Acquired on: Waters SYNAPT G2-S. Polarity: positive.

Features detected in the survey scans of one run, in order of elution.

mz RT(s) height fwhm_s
239.1485 314 4.3e2 89
515.5300 314 3.6e2 45
175.1329 314 3.6e2 42
121.0393 314 3.1e2 74
223.2166 314 3.1e2 33
318.2258 319 8.7e2 28
596.2959 319 7.6e2 20
327.2027 319 6.3e2 37
242.2841 319 4.5e2 65
195.1235 319 4.5e2 28
241.2347 319 4.4e2 28
375.2149 319 4.1e2 45
103.0757 319 3.6e2 33
218.1084 319 3.6e2 69
621.3919 319 3.1e2 20
160.1333 323 1.4e3 24
218.9893 323 1.2e3 17
781.1463 323 9.6e2 77
258.1700 323 8.8e2 33
764.2166 323 6.2e2 44
296.2944 323 3.9e2 25
281.1868 323 3.8e2 45
371.3263 323 3.1e2 25
837.2364 326 9.7e2 156
114.8930 326 8.2e2 42
321.1290 326 7.3e2 33
388.3939 326 5.9e2 49
174.1492 326 5.6e2 20
387.2515 326 5.2e2 33
280.0969 326 5.0e2 114
286.3103 326 3.9e2 53
324.1997 326 3.4e2 32
102.0916 326 3.0e2 24
521.3344 326 2.4e2 20
236.0916 331 9.4e2 20
429.0871 331 9.3e2 97
212.2372 331 8.5e2 253
124.0871 331 6.9e2 139
459.4734 331 6.3e2 225
804.2402 331 4.7e2 45
